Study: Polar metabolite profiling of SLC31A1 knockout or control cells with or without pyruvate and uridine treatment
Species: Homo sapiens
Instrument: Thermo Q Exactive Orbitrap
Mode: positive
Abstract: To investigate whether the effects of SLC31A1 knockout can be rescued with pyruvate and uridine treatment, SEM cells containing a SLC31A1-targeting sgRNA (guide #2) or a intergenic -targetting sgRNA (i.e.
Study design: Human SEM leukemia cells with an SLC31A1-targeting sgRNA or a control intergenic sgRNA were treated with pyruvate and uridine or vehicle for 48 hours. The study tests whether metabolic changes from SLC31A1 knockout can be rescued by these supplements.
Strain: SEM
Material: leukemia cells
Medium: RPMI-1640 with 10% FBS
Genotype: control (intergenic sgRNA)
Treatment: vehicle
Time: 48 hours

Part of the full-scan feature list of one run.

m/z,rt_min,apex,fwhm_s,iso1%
123.040,11.43,5.2e5,17,11
195.025,11.43,4.6e5,12,11
184.108,11.46,1.1e6,86,-
307.076,11.46,9.0e5,14,12
366.065,11.48,8.7e5,15,14
322.076,11.56,1.6e6,14,12
201.040,11.69,8.3e5,15,9
444.030,11.79,3.5e6,17,11
307.076,11.84,5.3e5,14,-
188.176,11.87,4.8e5,64,10
361.039,11.94,9.3e5,18,15
383.021,11.94,4.4e5,18,-
378.065,11.97,5.2e5,17,15
400.087,12.12,6.0e5,15,12
480.097,12.12,5.0e5,17,21
306.092,12.20,5.0e5,12,9
402.086,12.22,5.2e5,15,13
133.097,12.48,7.3e5,11,6
366.065,12.71,8.7e5,19,14
371.021,12.71,4.4e5,17,13
161.128,12.84,4.4e5,22,7
101.071,13.12,1.4e6,23,-
101.071,13.30,1.6e6,19,5
322.076,13.33,9.1e6,12,12
367.133,13.33,1.3e6,11,15
360.032,13.33,9.2e5,12,20
304.065,13.33,8.7e5,11,12
344.057,13.35,6.4e6,12,13
665.125,13.35,1.0e6,9,24
155.127,13.43,6.6e5,6,-
137.103,13.48,5.5e5,8,-
130.086,13.48,5.2e5,8,-
155.127,13.64,1.8e6,20,-
137.103,13.64,8.8e5,17,-
130.086,13.64,7.0e5,12,8
147.113,13.64,4.9e5,22,7
139.123,13.90,5.3e5,6,-
139.123,14.00,5.6e5,18,-
197.101,14.07,5.9e5,23,6
176.116,14.10,6.7e5,25,8
175.119,14.13,4.8e7,25,7
185.127,14.13,1.1e7,23,-
158.092,14.13,6.1e5,23,6
184.124,14.15,4.9e5,23,-
74.096,14.31,1.2e6,290,-
101.071,14.31,7.0e5,22,-
171.149,14.64,7.0e5,23,-
139.123,14.95,5.5e5,215,-
128.953,15.16,1.4e6,6,-
74.096,15.31,1.2e6,160,-
171.149,15.62,6.6e5,8,-
171.149,15.83,7.0e5,6,-
171.149,15.91,6.7e5,12,-
176.103,16.35,9.5e5,33,8
171.149,16.35,6.7e5,25,-
164.103,16.61,7.6e5,40,-
171.149,16.71,6.7e5,16,-
164.103,16.84,1.0e6,12,-
165.087,16.84,7.4e5,12,-
146.165,16.84,5.9e5,120,-
165.087,17.23,4.9e6,16,-
146.165,17.26,6.9e5,23,-
165.087,17.31,4.8e6,16,6
128.953,17.31,1.0e6,40,-
171.149,17.62,7.4e5,112,-
128.960,17.74,1.0e6,32,-
128.915,17.74,7.6e5,7,-
128.947,17.79,1.9e6,21,-
74.096,17.79,1.1e6,18,-
128.991,17.79,8.3e5,10,-
274.935,17.82,1.2e6,31,-
234.930,17.82,7.5e5,25,-
623.824,17.82,4.9e5,19,-
425.866,17.82,4.9e5,28,-
296.917,17.84,8.6e6,29,4
654.826,17.84,4.7e6,23,8
928.754,17.84,1.2e6,22,20
447.848,17.84,1.1e6,23,-
696.814,17.84,1.0e6,20,-
643.834,17.84,8.6e5,16,-
791.787,17.84,6.0e5,10,-
605.790,17.84,5.9e5,19,-
105.042,17.84,5.8e5,28,-
917.761,17.84,5.6e5,19,-
106.971,17.84,4.5e5,29,-
633.846,17.84,4.4e5,25,-
318.899,17.87,1.6e7,28,3
402.880,17.87,1.0e7,26,-
380.898,17.87,4.4e6,28,6
530.828,17.87,4.0e6,23,-
128.958,17.87,2.6e6,28,-
822.789,17.87,2.3e6,23,-
990.752,17.87,1.4e6,20,-
128.914,17.87,1.1e6,10,-
769.803,17.87,1.1e6,22,-
674.831,17.87,6.3e5,20,-
128.961,17.87,6.0e5,28,-
234.927,17.87,5.8e5,18,-
833.781,17.87,5.8e5,19,-
82.026,17.87,5.4e5,25,-
